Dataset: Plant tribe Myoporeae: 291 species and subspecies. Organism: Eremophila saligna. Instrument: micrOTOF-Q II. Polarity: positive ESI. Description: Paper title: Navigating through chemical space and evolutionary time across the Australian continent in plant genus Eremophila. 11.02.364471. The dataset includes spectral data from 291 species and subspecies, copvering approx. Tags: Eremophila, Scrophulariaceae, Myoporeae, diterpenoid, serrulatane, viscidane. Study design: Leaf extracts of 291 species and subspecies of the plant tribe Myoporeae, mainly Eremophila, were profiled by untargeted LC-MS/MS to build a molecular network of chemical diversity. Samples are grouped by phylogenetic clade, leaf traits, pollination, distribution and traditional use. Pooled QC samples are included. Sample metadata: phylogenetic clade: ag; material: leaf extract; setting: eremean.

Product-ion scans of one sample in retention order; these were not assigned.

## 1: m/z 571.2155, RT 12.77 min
-----
277.1065;999
259.1031;253
241.0837;145
260.0995;145
165.1004;132
278.1095;116
147.0855;109
231.1075;106
195.1062;95
385.1485;72
193.0843;67
183.0719;63
215.1030;58
177.0891;57
95.0509;53
554.3126;53
-----

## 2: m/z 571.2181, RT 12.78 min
-----
277.1064;999
259.0962;323
231.1046;131
241.0858;119
195.1008;102
165.0892;99
193.0854;92
213.0958;77
278.1102;77
261.1119;74
147.0826;60
249.1064;60
519.2078;60
260.1299;58
137.0607;54
119.0882;53
177.0900;50
417.2566;48
295.1286;47
260.1018;45
361.1355;45
481.2504;42
507.1994;40
279.1580;39
-----

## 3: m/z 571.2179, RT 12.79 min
-----
277.1069;999
259.0989;736
278.1113;204
195.1024;154
241.0879;150
161.0536;114
193.0883;113
165.0968;96
231.1036;95
242.0983;85
213.1010;74
537.2032;74
97.0268;63
171.0816;55
235.0974;48
250.1242;48
-----

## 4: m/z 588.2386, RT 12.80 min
-----
277.1091;999
278.1076;302
259.0980;288
241.0840;128
261.1130;125
195.1049;123
167.0712;115
165.0884;114
295.1066;73
177.0861;62
231.1061;59
197.0947;57
571.2159;53
572.2228;53
168.1183;46
511.5286;46
346.1028;45
445.2036;45
-----

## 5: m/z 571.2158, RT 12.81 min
-----
277.1075;999
259.0963;647
537.2106;171
241.0902;163
278.1123;130
177.0882;109
165.0913;105
519.2167;101
249.1134;97
261.1098;97
213.0861;90
221.1122;79
327.1137;78
195.1023;75
553.2709;74
231.1085;70
165.0447;69
193.0878;67
279.1762;64
279.1296;62
327.2192;58
297.2620;55
-----

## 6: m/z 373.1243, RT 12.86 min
-----
302.1866;999
293.1857;947
292.2003;808
209.1256;435
275.1733;294
271.0571;244
243.0694;191
153.0153;174
85.0656;152
358.2365;122
215.0663;110
218.2075;102
107.0493;99
210.1140;86
109.0627;85
84.0464;83
323.0300;83
219.1202;81
218.1241;80
251.1670;80
271.0962;78
-----

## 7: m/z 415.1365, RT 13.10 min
-----
111.0801;999
69.0315;197
259.0630;161
112.0848;117
153.0227;75
83.0826;70
287.0577;66
197.0560;48
-----

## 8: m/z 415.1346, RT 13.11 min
-----
111.0802;999
69.0334;108
112.0827;105
259.0578;63
287.0576;47
153.0120;35
260.1023;34
-----

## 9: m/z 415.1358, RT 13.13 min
-----
111.0803;999
69.0320;162
287.0576;115
259.0648;95
112.0834;77
149.0505;61
153.0183;53
202.1340;45
137.0903;40
-----

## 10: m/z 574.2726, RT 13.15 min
-----
279.1193;999
233.1158;576
261.1139;518
195.1041;180
81.0326;157
243.1096;156
262.1127;137
280.1324;126
277.1088;82
167.0706;73
196.1160;67
215.0970;66
219.1262;64
221.1115;63
234.1230;62
193.0824;61
187.1162;57
197.1075;57
147.0839;55
-----

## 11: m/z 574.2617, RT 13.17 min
-----
279.1231;999
233.1177;484
261.1164;367
81.0319;175
243.1047;144
215.1135;140
280.1291;125
135.0783;122
195.0988;118
234.1168;115
262.1184;111
296.1503;99
111.0486;94
85.0629;84
177.0929;71
245.1111;68
119.0948;63
351.2542;63
133.0959;60
167.0925;59
187.1072;57
235.1136;54
151.0806;53
574.2669;52
-----

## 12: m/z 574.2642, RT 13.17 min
-----
279.1205;999
261.1128;632
233.1199;491
195.1064;211
81.0333;207
243.1004;191
280.1261;169
215.1038;163
165.0477;128
262.1151;116
251.1348;103
165.0898;95
187.1094;87
277.1083;80
196.1146;79
159.0778;72
177.0922;70
85.0647;67
151.0763;66
217.1219;63
121.0944;61
123.0854;61
167.0702;61
215.1483;55
259.1894;55
405.1269;55
-----

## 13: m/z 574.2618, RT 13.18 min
-----
279.1228;999
233.1203;718
261.1127;457
243.1023;234
195.1011;218
215.1051;158
135.0829;127
296.1452;121
81.0331;120
85.0686;119
280.1292;118
262.1115;109
145.1252;92
234.1203;86
263.1301;85
199.2322;70
133.0602;68
514.0870;62
149.1076;60
243.2048;59
295.1246;55
149.0598;52
167.0812;52
425.1923;52
165.0884;51
83.0610;49
137.0568;49
-----

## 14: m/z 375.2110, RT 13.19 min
-----
302.1848;999
201.1263;718
292.2126;563
191.1344;528
293.1830;464
293.2686;436
358.2485;408
280.2220;401
83.0495;394
95.1044;366
95.0500;352
218.1338;352
-----

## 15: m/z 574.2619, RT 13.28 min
-----
279.1224;999
233.1160;754
261.1123;418
81.0329;251
280.1258;188
243.0999;172
195.1032;156
215.1058;145
135.0814;120
234.1162;86
187.1127;81
262.1131;52
251.1320;48
165.0887;42
139.0737;41
165.0528;39
197.0969;39
177.0915;34
216.1092;34
121.0634;31
281.1219;31
119.0837;28
93.0707;28
85.0722;26
296.1475;25
177.0539;24
205.1171;22
137.0740;22
82.0377;22
317.0723;22
177.1271;21
225.1061;21
143.0883;20
235.1200;20
-----

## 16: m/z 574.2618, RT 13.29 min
-----
279.1222;999
233.1171;812
261.1125;428
81.0334;286
280.1252;175
243.1020;166
135.0801;158
215.1069;134
195.0998;102
251.1261;91
234.1229;89
165.0902;67
187.1119;57
244.1155;53
177.0878;51
262.1105;48
167.0690;41
147.0779;34
159.0849;31
196.1073;31
119.0824;28
197.0972;28
91.0515;26
235.1266;23
95.0535;23
169.0974;20
296.1463;20
-----

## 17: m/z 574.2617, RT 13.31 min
-----
279.1227;999
233.1176;579
261.1107;389
81.0337;336
215.1059;189
243.0988;178
280.1242;152
135.0813;135
195.1006;92
234.1211;92
165.0901;89
251.1241;79
262.1142;76
121.0642;51
187.1137;42
167.0694;37
119.0814;27
136.0829;25
244.1048;23
147.0784;22
177.0859;22
145.0989;21
296.1527;21
82.0362;21
-----

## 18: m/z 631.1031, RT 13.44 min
-----
631.1088;999
303.0464;313
329.0645;262
330.0686;219
331.0758;170
330.1142;151
302.0685;98
195.1031;81
247.1301;79
301.0750;78
304.0583;64
574.1889;61
555.3210;59
332.0779;58
369.7667;58
83.0643;56
333.1113;56
176.0741;55
302.0308;55
330.1631;55
-----

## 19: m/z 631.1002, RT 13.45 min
-----
631.1074;999
303.0506;301
329.0666;259
330.0735;225
331.0789;212
301.0637;68
497.4185;67
438.4649;58
304.0416;55
309.8118;53
-----

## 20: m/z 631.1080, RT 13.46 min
-----
631.1003;999
303.0500;271
329.0640;268
330.0793;193
331.0923;150
304.0485;111
301.0708;92
302.0483;73
329.1166;73
247.1262;57
316.0569;55
341.0540;54
-----

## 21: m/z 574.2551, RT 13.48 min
-----
279.1216;999
233.1167;681
81.0338;199
261.1114;190
215.1048;158
234.1155;103
243.1022;101
195.1014;90
165.0858;89
280.1283;85
135.0780;79
251.1227;73
159.1168;60
177.0576;47
177.0905;44
187.1134;42
151.0764;38
252.1356;37
262.1177;37
82.0360;37
121.0638;36
211.0954;35
167.0990;34
244.1110;32
215.1731;28
277.1084;28
345.0570;28
505.1901;27
263.1235;26
245.1105;25
-----

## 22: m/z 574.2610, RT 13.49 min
-----
279.1224;999
233.1164;813
81.0334;308
261.1142;204
243.0984;190
135.0816;166
234.1174;140
280.1310;119
195.1045;108
215.1024;97
165.0847;69
147.0804;61
187.1102;58
249.1082;56
259.0921;55
262.1062;54
277.1025;54
215.1432;53
251.1288;50
177.0881;47
177.0573;44
195.1569;42
196.1033;33
279.3083;31
151.0974;30
225.0843;30
197.1001;28
167.0730;26
264.1089;26
137.0595;25
262.1489;25
121.0617;24
149.0655;24
85.0669;24
97.0672;24
111.0443;24
-----

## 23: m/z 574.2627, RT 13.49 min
-----
279.1234;999
233.1180;730
81.0350;283
261.1107;255
280.1263;224
195.1020;138
234.1202;122
135.0819;120
215.1076;108
243.1007;86
165.0888;72
251.1304;57
165.0527;43
233.2021;43
119.0885;38
281.1406;38
121.1000;34
197.0929;34
85.0659;34
193.0827;30
211.0944;30
249.1597;30
82.0337;27
262.1118;27
147.0771;26
187.1130;26
177.0941;26
121.0635;24
189.0944;24
91.0550;22
234.1622;22
296.1520;22
247.1378;22
277.1595;22
137.0840;21
311.2633;21
-----

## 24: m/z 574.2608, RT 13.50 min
-----
279.1212;999
233.1174;691
81.0338;277
261.1125;220
280.1288;176
215.1090;137
135.0821;113
234.1184;100
243.0986;97
165.0909;96
251.1284;80
195.1048;56
121.0638;44
82.0375;38
197.0932;37
243.1330;32
187.1138;26
133.0647;25
262.1130;25
234.2148;24
232.1226;23
173.0965;22
557.9069;22
69.0312;22
159.0784;22
165.0550;21
-----

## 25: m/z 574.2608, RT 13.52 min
-----
279.1217;999
233.1171;630
261.1147;199
81.0338;196
280.1273;159
215.1079;134
234.1214;129
135.0806;125
251.1291;80
243.1014;72
195.1020;59
177.0900;42
121.0662;36
165.0895;31
187.1173;31
262.1027;23
167.0694;22
151.0765;22
244.1043;22
216.1088;21
-----

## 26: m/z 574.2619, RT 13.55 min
-----
279.1232;999
233.1172;758
261.1110;235
81.0343;230
280.1285;152
234.1226;129
135.0805;114
195.1008;112
243.0993;102
215.1082;92
165.0905;75
251.1285;51
262.1165;42
121.1022;33
187.1116;32
121.0649;28
196.0995;28
95.0810;22
-----

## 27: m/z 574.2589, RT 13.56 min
-----
279.1227;999
233.1173;659
261.1143;167
280.1274;164
81.0341;151
135.0809;122
215.1059;95
234.1184;89
165.0920;68
195.1009;66
243.0998;60
187.1106;54
251.1302;44
262.1200;30
119.0834;29
281.1282;27
197.0967;27
189.0896;23
91.0615;22
252.1234;21
-----

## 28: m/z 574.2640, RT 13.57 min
-----
279.1228;999
233.1175;753
81.0331;334
280.1255;243
261.1127;197
234.1189;125
215.1050;125
135.0805;122
243.1025;115
165.0921;72
195.1024;60
251.1223;50
85.0633;41
177.0517;40
119.0850;38
151.0710;36
187.1124;32
216.1073;31
147.0928;30
296.1422;28
262.1150;27
281.1200;26
177.0909;25
121.0643;24
211.0925;24
167.0707;24
160.1033;23
244.1037;23
159.0824;22
198.0993;21
-----

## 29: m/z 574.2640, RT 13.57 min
-----
279.1231;999
233.1169;743
81.0325;290
261.1122;237
135.0795;140
215.1081;140
280.1269;136
195.1000;124
234.1196;105
251.1313;77
243.0983;69
187.1110;47
296.1562;41
165.0992;33
119.0858;32
121.0667;32
262.1176;32
85.0664;31
216.1091;28
189.0876;27
281.1365;27
277.1074;26
574.2665;26
177.0565;23
177.0889;23
81.0679;23
85.0300;21
167.0730;21
196.1268;21
-----

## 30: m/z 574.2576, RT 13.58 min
-----
279.1225;999
233.1168;750
81.0340;254
261.1146;169
280.1245;158
215.1062;114
195.1007;114
135.0804;107
234.1179;92
262.1175;68
243.1015;62
165.0908;57
251.1273;47
187.1091;38
177.0988;35
211.0987;35
167.0755;30
121.1011;28
574.2623;27
296.1487;26
165.0499;26
121.0648;25
216.1093;22
119.0860;22
85.0638;21
136.0854;20
-----

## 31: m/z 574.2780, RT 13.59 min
-----
279.1228;999
233.1184;603
81.0324;245
261.1107;216
280.1254;165
135.0793;141
234.1197;117
243.1031;100
195.1045;94
215.1023;92
165.0898;68
251.1230;50
262.1154;46
281.1331;37
296.1493;32
197.0948;30
244.1134;30
187.1244;28
147.0842;28
262.1642;27
131.0906;27
277.1108;24
151.0754;23
249.1165;23
187.1659;22
-----

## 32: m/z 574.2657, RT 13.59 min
-----
279.1217;999
233.1188;681
261.1111;270
81.0339;266
215.1079;145
234.1215;143
280.1266;137
135.0805;122
195.1029;117
243.1032;106
165.0899;63
296.1491;47
119.0870;46
187.1109;44
574.2623;44
177.0900;34
262.1234;34
251.1300;31
197.0921;29
277.1075;28
121.0651;22
149.0944;22
278.1020;22
173.1089;22
249.1135;21
82.0362;20
-----

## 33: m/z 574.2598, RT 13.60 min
-----
279.1234;999
233.1182;791
81.0336;294
261.1132;273
280.1286;232
215.1060;127
234.1253;116
251.1267;102
243.1014;93
195.1034;90
135.0814;75
165.0900;63
296.1460;57
177.0897;43
277.1094;37
211.0905;32
85.0656;29
187.1149;29
216.1071;29
121.0644;28
82.0355;27
262.1141;27
167.0738;26
177.0556;25
244.1051;24
147.0783;23
136.0829;22
-----

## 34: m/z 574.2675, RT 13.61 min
-----
279.1239;999
233.1169;678
81.0328;256
261.1128;205
280.1270;157
215.1059;132
243.1013;131
234.1220;119
195.1047;113
135.0838;84
262.1130;74
165.0936;62
187.1135;61
574.2676;55
296.1516;54
251.1271;44
177.0898;35
197.0926;33
121.0672;32
277.1078;32
216.1088;30
119.0870;26
169.0830;26
177.0620;26
167.0704;26
91.0530;25
196.1040;25
281.1324;23
278.1168;23
166.0956;22
85.0670;22
109.1025;20
235.1202;20
-----

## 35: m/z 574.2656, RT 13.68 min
-----
279.1231;999
233.1197;567
261.1125;266
81.0332;232
280.1276;162
135.0807;113
234.1215;96
243.0994;96
215.1064;96
165.0920;70
195.1014;59
251.1277;50
197.0981;42
296.1487;33
167.0690;31
147.0788;28
187.1431;27
211.0995;24
187.1106;24
119.0881;23
177.0932;22
262.1136;22
83.0486;22
-----

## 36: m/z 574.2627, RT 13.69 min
-----
279.1234;999
233.1181;709
261.1143;254
81.0327;227
280.1260;189
215.1082;118
234.1207;110
195.1011;103
243.1017;99
135.0810;88
187.1139;51
251.1303;42
165.0927;41
177.0883;38
197.0977;36
119.0857;36
296.1510;34
216.1051;30
121.0651;28
81.0680;28
225.0915;27
133.0642;27
262.1222;26
167.0705;25
177.0549;23
193.0890;22
434.2387;21
145.1117;20
95.0862;20
-----

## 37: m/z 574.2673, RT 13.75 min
-----
279.1224;999
233.1181;713
261.1134;209
81.0333;207
280.1273;160
215.1069;115
234.1200;102
243.1041;66
135.0830;62
251.1260;62
195.1011;57
165.0917;56
187.1093;47
262.1146;39
119.0836;30
197.0923;29
123.0796;28
136.0832;28
121.0639;25
574.2652;24
85.0627;24
249.1054;23
216.1116;21
205.1206;21
177.0896;20
-----

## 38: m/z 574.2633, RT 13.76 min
-----
279.1227;999
233.1176;744
81.0334;255
261.1102;254
280.1257;171
234.1222;124
215.1098;101
135.0818;100
165.0912;93
251.1289;68
243.1021;59
262.1197;58
195.1060;54
119.0882;35
121.0647;33
187.1101;33
574.2701;30
216.1106;27
234.1759;25
85.0644;22
281.1272;22
147.0785;21
211.1004;20
-----

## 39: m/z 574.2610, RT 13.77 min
-----
279.1231;999
233.1175;610
81.0331;200
261.1147;160
280.1277;133
135.0798;108
234.1216;107
195.1012;82
215.1108;80
243.0990;68
251.1301;56
262.1129;34
165.0923;33
187.1119;30
119.0875;27
169.0966;24
177.0919;22
121.0649;21
-----

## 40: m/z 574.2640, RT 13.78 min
-----
279.1231;999
233.1175;628
261.1139;235
81.0338;228
280.1277;153
215.1089;98
135.0814;90
234.1187;88
195.0996;79
165.0904;73
243.1015;64
251.1350;56
147.0769;37
262.1151;35
187.1111;33
121.0638;29
574.2640;24
211.1045;21
193.0921;20
-----
